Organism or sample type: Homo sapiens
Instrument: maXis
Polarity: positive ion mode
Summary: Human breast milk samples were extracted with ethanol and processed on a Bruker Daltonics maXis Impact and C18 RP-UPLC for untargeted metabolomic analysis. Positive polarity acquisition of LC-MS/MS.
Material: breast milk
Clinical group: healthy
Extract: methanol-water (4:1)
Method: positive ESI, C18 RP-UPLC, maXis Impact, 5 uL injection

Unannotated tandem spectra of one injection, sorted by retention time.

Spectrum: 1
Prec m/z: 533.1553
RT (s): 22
Peak,MZ,INTENSITY
1,182.034,19
2,191.037,32
3,200.043,21
4,261.027,10
5,263.059,27
6,272.065,47
7,279.037,7
8,281.069,26
9,321.050,15
10,332.084,6
11,344.086,8
12,353.090,37
13,362.096,100
14,363.098,9
$$$$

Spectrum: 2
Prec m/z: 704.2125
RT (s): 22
Peak,MZ,INTENSITY
1,145.049,5
2,163.059,11
3,325.112,4
4,353.090,4
5,362.096,29
6,365.105,100
7,366.108,5
$$$$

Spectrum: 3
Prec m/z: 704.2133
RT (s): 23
Peak,MZ,INTENSITY
1,145.049,4
2,163.060,12
3,325.112,5
4,353.092,4
5,362.096,27
6,365.105,100
7,366.109,6
$$$$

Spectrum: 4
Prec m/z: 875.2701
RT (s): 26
Peak,MZ,INTENSITY
1,353.090,4
2,362.095,100
3,363.098,11
4,533.154,11
5,533.656,5
$$$$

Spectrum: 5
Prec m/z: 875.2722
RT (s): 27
Peak,MZ,INTENSITY
1,353.090,5
2,362.096,100
3,363.098,9
4,533.155,13
5,533.655,4
$$$$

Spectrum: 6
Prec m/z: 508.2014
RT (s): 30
Peak,MZ,INTENSITY
1,91.036,6
2,111.043,11
3,120.081,87
4,131.049,8
5,138.060,6
6,145.050,7
7,149.058,9
8,164.065,5
9,166.085,100
10,167.090,15
11,191.037,8
12,207.021,6
13,272.066,9
14,365.104,15
$$$$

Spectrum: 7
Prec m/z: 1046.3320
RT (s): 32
Peak,MZ,INTENSITY
1,163.058,8
2,325.113,12
3,343.121,5
4,362.097,100
5,363.097,5
6,364.088,4
7,365.105,28
8,533.154,43
9,533.655,17
10,534.159,6
$$$$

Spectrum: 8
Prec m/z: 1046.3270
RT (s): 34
Peak,MZ,INTENSITY
1,163.060,14
2,325.113,11
3,343.124,6
4,360.155,4
5,362.097,100
6,363.098,16
7,364.093,4
8,365.108,29
9,366.118,6
10,533.154,58
11,533.655,22
12,534.158,8
$$$$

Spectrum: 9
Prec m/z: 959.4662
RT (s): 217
Peak,MZ,INTENSITY
1,183.149,23
2,189.121,9
3,211.145,12
4,211.179,8
5,213.161,5
6,286.176,100
7,287.178,22
8,287.215,4
9,288.185,6
10,292.103,4
11,708.055,5
12,729.354,5
13,788.371,4
14,858.907,6
$$$$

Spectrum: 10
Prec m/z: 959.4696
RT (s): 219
Peak,MZ,INTENSITY
1,86.097,9
2,183.149,24
3,211.142,15
4,286.176,100
5,287.178,20
6,335.079,7
7,378.168,7
8,730.815,7
9,787.863,10
10,825.671,11
11,858.645,7
12,862.960,8
13,915.765,8
14,953.227,10
$$$$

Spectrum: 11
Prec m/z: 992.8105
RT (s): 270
Peak,MZ,INTENSITY
1,169.133,86
2,183.149,60
3,197.127,100
4,205.118,55
5,230.112,39
6,252.110,38
7,280.166,57
8,426.234,43
9,448.227,42
10,509.312,38
11,572.330,57
12,608.376,46
13,729.408,42
14,862.480,49
$$$$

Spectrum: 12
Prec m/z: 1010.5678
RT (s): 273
Peak,MZ,INTENSITY
1,169.133,61
2,197.128,94
3,205.117,75
4,230.114,40
5,280.165,72
6,325.187,100
7,396.224,78
8,426.232,60
9,448.230,46
10,509.307,42
11,572.327,80
12,622.392,57
13,729.406,45
14,862.477,60
$$$$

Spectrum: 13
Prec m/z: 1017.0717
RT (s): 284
Peak,MZ,INTENSITY
1,169.134,100
2,183.149,15
3,197.127,20
4,211.143,14
5,268.154,10
6,298.174,16
7,325.186,15
8,329.179,11
9,396.225,12
10,426.237,13
11,691.350,12
12,705.439,13
13,740.375,12
14,862.476,10
$$$$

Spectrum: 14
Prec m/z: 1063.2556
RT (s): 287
Peak,MZ,INTENSITY
1,115.083,9
2,226.117,58
3,248.125,12
4,328.148,10
5,345.178,100
6,346.181,12
7,388.166,10
8,408.260,8
9,436.256,10
10,556.313,11
11,581.291,8
12,598.302,10
13,780.426,11
14,855.987,8
$$$$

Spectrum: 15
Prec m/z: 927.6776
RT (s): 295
Peak,MZ,INTENSITY
1,110.070,16
2,183.149,72
3,198.122,27
4,226.119,67
5,227.120,27
6,230.115,17
7,323.173,23
8,339.202,22
9,345.178,100
10,346.179,22
11,436.251,20
12,507.219,17
13,640.379,17
14,781.430,15
$$$$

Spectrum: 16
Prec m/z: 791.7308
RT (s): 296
Peak,MZ,INTENSITY
1,115.085,29
2,183.147,43
3,185.095,18
4,185.126,18
5,198.121,16
6,211.141,31
7,226.116,100
8,230.109,18
9,328.163,23
10,345.176,52
11,444.237,19
12,507.222,23
13,612.367,22
14,770.471,16
$$$$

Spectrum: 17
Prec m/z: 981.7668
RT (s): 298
Peak,MZ,INTENSITY
1,110.072,16
2,129.102,21
3,183.148,47
4,198.124,18
5,211.143,55
6,226.118,100
7,226.157,16
8,309.159,18
9,323.172,30
10,354.176,18
11,436.256,31
12,448.231,15
13,507.230,19
14,624.369,24
$$$$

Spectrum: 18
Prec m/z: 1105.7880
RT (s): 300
Peak,MZ,INTENSITY
1,110.070,14
2,136.075,21
3,169.134,19
4,183.148,40
5,198.122,16
6,211.144,31
7,226.117,100
8,226.154,17
9,323.170,27
10,324.226,14
11,408.260,18
12,436.257,29
13,453.247,14
14,624.372,16
$$$$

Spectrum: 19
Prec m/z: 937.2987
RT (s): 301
Peak,MZ,INTENSITY
1,115.086,19
2,136.074,16
3,183.149,50
4,211.145,52
5,226.116,100
6,261.120,16
7,268.167,18
8,323.171,23
9,354.178,22
10,436.250,27
11,453.241,19
12,507.222,18
13,511.296,19
14,624.373,17
$$$$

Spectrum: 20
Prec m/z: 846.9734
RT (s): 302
Peak,MZ,INTENSITY
1,120.082,26
2,129.099,25
3,136.078,23
4,183.147,78
5,198.122,25
6,211.144,87
7,212.144,22
8,226.118,100
9,323.172,32
10,327.174,30
11,340.197,23
12,507.223,36
13,511.293,25
14,578.298,21
$$$$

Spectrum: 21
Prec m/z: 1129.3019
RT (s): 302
Peak,MZ,INTENSITY
1,183.149,22
2,211.144,74
3,226.118,100
4,245.129,17
5,323.180,23
6,324.226,20
7,327.169,24
8,354.172,20
9,388.155,18
10,408.256,25
11,410.236,17
12,453.246,31
13,598.298,17
14,625.372,21
$$$$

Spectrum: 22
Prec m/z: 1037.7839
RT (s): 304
Peak,MZ,INTENSITY
1,183.150,58
2,197.127,23
3,198.124,30
4,211.142,69
5,226.117,100
6,226.153,19
7,227.120,20
8,245.127,27
9,268.167,30
10,323.171,24
11,339.199,20
12,410.240,24
13,436.257,28
14,511.285,19
$$$$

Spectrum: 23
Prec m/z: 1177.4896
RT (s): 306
Peak,MZ,INTENSITY
1,101.071,17
2,110.070,18
3,183.150,40
4,197.125,14
5,198.122,21
6,211.143,19
7,226.118,100
8,227.121,21
9,323.172,25
10,327.166,16
11,341.183,45
12,354.175,20
13,436.252,39
14,624.373,18
$$$$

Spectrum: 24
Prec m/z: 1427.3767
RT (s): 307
Peak,MZ,INTENSITY
1,183.150,32
2,198.123,20
3,211.142,27
4,226.118,100
5,257.128,19
6,323.170,24
7,327.166,27
8,436.253,77
9,483.291,24
10,511.289,38
11,624.373,36
12,1059.615,22
13,1165.668,21
14,1190.164,27
$$$$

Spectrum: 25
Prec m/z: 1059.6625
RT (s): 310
Peak,MZ,INTENSITY
1,115.086,24
2,169.139,24
3,183.147,58
4,197.130,27
5,198.124,25
6,203.119,49
7,211.144,57
8,226.118,100
9,323.169,40
10,354.183,26
11,436.259,35
12,470.241,28
13,507.226,27
14,624.374,33
$$$$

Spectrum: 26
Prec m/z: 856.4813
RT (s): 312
Peak,MZ,INTENSITY
1,110.073,20
2,183.150,62
3,211.144,48
4,217.132,25
5,226.119,100
6,226.153,39
7,227.120,19
8,323.173,26
9,325.186,26
10,327.166,22
11,354.180,42
12,436.256,22
13,453.241,22
14,598.306,25
$$$$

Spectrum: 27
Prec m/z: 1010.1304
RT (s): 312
Peak,MZ,INTENSITY
1,84.046,17
2,115.087,18
3,169.130,18
4,183.149,53
5,198.120,40
6,211.143,51
7,212.141,19
8,217.134,17
9,226.119,100
10,230.111,18
11,286.136,17
12,323.171,26
13,436.246,19
14,697.368,20
$$$$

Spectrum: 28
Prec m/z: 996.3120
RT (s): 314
Peak,MZ,INTENSITY
1,183.146,48
2,197.129,26
3,211.143,52
4,226.118,100
5,268.128,36
6,286.139,43
7,323.170,45
8,327.165,30
9,339.204,23
10,354.177,41
11,381.210,28
12,399.225,28
13,436.261,28
14,511.292,25
$$$$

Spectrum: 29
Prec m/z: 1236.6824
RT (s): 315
Peak,MZ,INTENSITY
1,211.144,18
2,226.117,94
3,268.126,36
4,286.141,29
5,323.176,26
6,341.184,100
7,342.187,22
8,399.222,25
9,408.259,18
10,436.251,31
11,507.225,23
12,511.281,20
13,624.367,28
14,1059.611,29
$$$$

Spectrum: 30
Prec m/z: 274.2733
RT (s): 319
Peak,MZ,INTENSITY
1,82.980,4
2,88.076,10
3,102.092,3
4,106.092,5
5,124.999,3
6,161.978,3
7,175.115,3
8,182.077,4
9,194.942,3
10,198.023,3
11,230.247,7
12,256.264,27
13,257.268,9
14,274.271,100
$$$$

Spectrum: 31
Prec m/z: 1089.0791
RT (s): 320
Peak,MZ,INTENSITY
1,169.129,17
2,183.146,33
3,211.146,21
4,226.119,100
5,268.133,21
6,268.169,17
7,286.139,34
8,323.169,32
9,354.181,18
10,436.253,15
11,453.238,16
12,511.281,15
13,692.363,17
14,891.025,16
$$$$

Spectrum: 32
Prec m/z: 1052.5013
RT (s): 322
Peak,MZ,INTENSITY
1,183.150,46
2,197.126,34
3,211.143,44
4,226.119,100
5,227.116,25
6,323.173,27
7,339.202,17
8,354.180,19
9,397.228,18
10,436.248,23
11,448.229,15
12,453.245,24
13,466.241,14
14,511.285,27
$$$$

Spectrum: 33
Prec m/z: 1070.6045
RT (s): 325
Peak,MZ,INTENSITY
1,115.088,18
2,183.147,37
3,198.130,17
4,211.142,45
5,226.116,100
6,268.169,17
7,323.172,29
8,339.205,17
9,354.170,16
10,356.185,17
11,410.235,19
12,436.266,15
13,480.317,22
14,572.330,20
$$$$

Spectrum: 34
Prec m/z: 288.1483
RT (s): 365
Peak,MZ,INTENSITY
1,135.008,5
2,174.123,5
3,191.031,5
4,210.046,5
5,211.101,8
6,213.957,6
7,229.110,30
8,230.112,6
9,243.063,7
10,247.118,46
11,248.129,10
12,265.130,100
13,266.134,9
14,283.143,11
$$$$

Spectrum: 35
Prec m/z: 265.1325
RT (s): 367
Peak,MZ,INTENSITY
1,145.019,2
2,161.011,2
3,192.108,3
4,211.099,18
5,211.167,3
6,215.094,3
7,228.935,3
8,229.109,26
9,230.114,5
10,233.101,3
11,247.120,57
12,248.120,4
13,249.125,4
14,265.131,100
$$$$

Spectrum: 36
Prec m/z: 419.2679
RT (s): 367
Peak,MZ,INTENSITY
1,200.958,5
2,211.100,15
3,229.110,17
4,241.058,5
5,243.897,5
6,247.121,69
7,248.123,9
8,265.132,100
9,266.140,12
10,279.956,6
11,283.145,25
12,284.146,7
13,328.974,6
14,419.262,7
$$$$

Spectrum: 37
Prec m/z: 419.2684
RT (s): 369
Peak,MZ,INTENSITY
1,133.030,7
2,133.064,7
3,163.024,8
4,167.015,7
5,211.030,7
6,211.094,8
7,229.113,12
8,247.121,40
9,265.132,100
10,266.135,13
11,269.127,6
12,280.938,9
13,293.174,8
14,305.160,8
$$$$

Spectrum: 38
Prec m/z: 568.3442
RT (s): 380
Peak,MZ,INTENSITY
1,104.111,8
2,133.024,6
3,184.073,42
4,184.103,7
5,185.992,8
6,275.152,20
7,294.822,8
8,297.203,100
9,343.089,9
10,348.961,7
11,420.185,7
12,460.229,8
13,507.254,8
14,550.333,7
$$$$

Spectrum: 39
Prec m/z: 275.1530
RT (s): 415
Peak,MZ,INTENSITY
1,92.984,2
2,98.975,2
3,131.022,2
4,146.996,4
5,151.027,2
6,177.006,2
7,199.101,2
8,218.148,2
9,239.131,17
10,240.133,2
11,241.119,2
12,257.142,31
13,269.750,2
14,275.152,100
$$$$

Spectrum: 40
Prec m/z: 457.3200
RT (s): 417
Peak,MZ,INTENSITY
1,239.131,16
2,257.143,26
3,275.152,100
4,276.157,15
5,277.183,4
6,293.162,54
7,294.169,6
8,311.174,7
$$$$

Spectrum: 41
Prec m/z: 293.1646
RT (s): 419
Peak,MZ,INTENSITY
1,239.131,19
2,257.141,21
3,258.143,3
4,275.153,100
5,276.153,8
6,293.164,28
$$$$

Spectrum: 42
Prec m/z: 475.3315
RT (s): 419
Peak,MZ,INTENSITY
1,167.021,3
2,196.951,4
3,239.131,15
4,239.184,4
5,257.143,22
6,275.153,100
7,276.161,6
8,293.163,30
9,311.170,6
10,313.178,4
11,407.063,4
12,473.348,5
$$$$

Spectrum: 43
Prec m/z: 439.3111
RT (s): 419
Peak,MZ,INTENSITY
1,115.008,7
2,239.131,8
3,257.141,19
4,275.153,100
5,276.156,15
6,279.143,8
7,293.163,60
8,293.200,6
9,294.169,12
10,295.198,6
11,311.180,7
12,321.187,6
13,349.050,7
14,437.232,7
$$$$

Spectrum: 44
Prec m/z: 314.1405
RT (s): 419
Peak,MZ,INTENSITY
1,107.089,5
2,165.034,6
3,239.133,11
4,251.079,5
5,257.137,15
6,258.949,4
7,271.096,8
8,275.153,100
9,276.156,8
10,284.761,4
11,291.132,8
12,293.161,28
13,309.140,4
14,311.176,5
$$$$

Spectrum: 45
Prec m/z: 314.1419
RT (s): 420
Peak,MZ,INTENSITY
1,105.034,7
2,147.019,6
3,149.060,11
4,174.988,10
5,239.130,20
6,255.103,8
7,257.142,23
8,258.145,8
9,275.154,100
10,276.153,17
11,293.163,29
12,295.050,6
13,309.133,7
14,311.171,9
$$$$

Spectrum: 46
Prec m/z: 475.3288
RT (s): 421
Peak,MZ,INTENSITY
1,132.995,4
2,144.993,4
3,210.941,4
4,239.134,34
5,257.141,41
6,270.100,6
7,275.154,100
8,276.161,13
9,293.163,49
10,296.166,4
11,307.104,6
12,355.195,5
13,365.108,6
14,409.073,4
$$$$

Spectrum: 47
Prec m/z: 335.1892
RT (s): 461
Peak,MZ,INTENSITY
1,140.986,9
2,143.004,9
3,149.007,8
4,149.058,8
5,168.979,8
6,191.004,9
7,203.017,9
8,234.069,8
9,238.062,9
10,245.109,8
11,312.127,8
12,317.176,100
13,318.179,30
14,335.188,68
$$$$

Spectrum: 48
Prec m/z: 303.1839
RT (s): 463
Peak,MZ,INTENSITY
1,80.051,3
2,115.053,4
3,120.986,3
4,133.017,4
5,175.059,3
6,243.124,3
7,246.118,3
8,249.159,4
9,267.166,6
10,268.168,8
11,285.173,25
12,289.175,4
13,297.154,3
14,303.186,100
$$$$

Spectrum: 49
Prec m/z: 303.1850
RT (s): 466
Peak,MZ,INTENSITY
1,84.962,6
2,111.042,6
3,177.167,7
4,183.065,6
5,191.109,7
6,213.050,6
7,230.906,6
8,231.129,8
9,267.163,18
10,269.167,7
11,274.899,8
12,285.173,17
13,288.150,6
14,303.186,100
$$$$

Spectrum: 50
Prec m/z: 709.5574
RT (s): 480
Peak,MZ,INTENSITY
1,194.156,5
2,226.946,4
3,345.975,4
4,350.755,4
5,353.266,100
6,354.269,4
7,355.138,5
8,361.205,4
9,363.779,4
10,379.280,97
11,380.290,22
12,542.368,4
13,573.932,4
14,598.447,4
$$$$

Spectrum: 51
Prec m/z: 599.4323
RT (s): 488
Peak,MZ,INTENSITY
1,213.084,4
2,271.125,4
3,287.205,3
4,319.194,28
5,337.204,100
6,337.374,3
7,338.208,13
8,339.214,4
9,339.378,3
10,341.240,3
11,355.216,23
12,356.215,6
13,504.797,4
14,557.769,4
$$$$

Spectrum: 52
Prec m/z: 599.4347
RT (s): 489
Peak,MZ,INTENSITY
1,89.060,4
2,319.194,24
3,324.957,4
4,337.205,100
5,338.210,10
6,339.233,3
7,355.213,20
8,356.223,4
9,378.233,4
$$$$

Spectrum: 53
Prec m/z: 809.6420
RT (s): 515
Peak,MZ,INTENSITY
1,184.072,100
2,207.996,21
3,341.309,4
4,449.167,3
5,603.535,5
6,626.581,11
7,627.532,4
8,627.601,5
9,750.568,14
10,751.565,5
11,809.652,10
$$$$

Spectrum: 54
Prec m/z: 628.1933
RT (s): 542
Peak,MZ,INTENSITY
1,223.065,68
2,225.043,33
3,281.051,13
4,285.010,70
5,299.062,90
6,303.016,15
7,341.020,17
8,355.069,100
9,356.070,37
10,357.070,14
11,359.031,24
12,360.033,13
13,371.100,28
14,374.082,13
$$$$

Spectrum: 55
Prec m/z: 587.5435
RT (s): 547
Peak,MZ,INTENSITY
1,140.066,8
2,181.063,5
3,184.891,8
4,200.962,6
5,233.951,5
6,287.859,5
7,299.144,5
8,320.098,5
9,320.748,6
10,408.255,6
11,429.808,6
12,479.341,5
13,540.457,6
14,587.545,100
$$$$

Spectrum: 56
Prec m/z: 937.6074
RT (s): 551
Peak,MZ,INTENSITY
1,207.051,4
2,226.012,5
3,265.275,5
4,303.997,6
5,305.979,100
6,306.984,19
7,365.113,8
8,503.160,4
9,622.631,4
10,652.600,5
11,819.687,4
12,833.667,4
13,935.602,9
14,937.615,11
$$$$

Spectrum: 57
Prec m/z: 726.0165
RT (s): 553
Peak,MZ,INTENSITY
1,161.096,60
2,175.129,44
3,186.131,47
4,221.149,49
5,273.257,46
6,389.251,44
7,426.323,41
8,447.291,100
9,545.375,61
10,563.383,81
11,619.386,43
12,619.420,42
13,622.417,52
14,679.470,45
$$$$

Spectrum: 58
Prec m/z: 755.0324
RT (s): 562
Peak,MZ,INTENSITY
1,184.076,36
2,186.123,33
3,234.179,37
4,284.812,31
5,285.820,32
6,385.942,37
7,447.287,43
8,505.329,100
9,563.374,55
10,622.418,50
11,675.885,37
12,679.452,43
13,680.480,35
14,737.499,47
$$$$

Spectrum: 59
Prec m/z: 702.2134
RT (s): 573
Peak,MZ,INTENSITY
1,184.073,100
2,223.063,29
3,225.043,17
4,266.996,14
5,281.049,20
6,285.009,14
7,299.060,41
8,341.019,14
9,355.069,75
10,356.073,18
11,359.028,40
12,371.098,15
13,373.085,10
14,429.092,23
$$$$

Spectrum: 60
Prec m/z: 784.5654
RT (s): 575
Peak,MZ,INTENSITY
1,117.088,5
2,175.132,3
3,184.073,100
4,185.076,3
5,233.174,3
6,389.254,4
7,447.290,4
8,505.335,4
9,563.378,6
10,603.529,8
$$$$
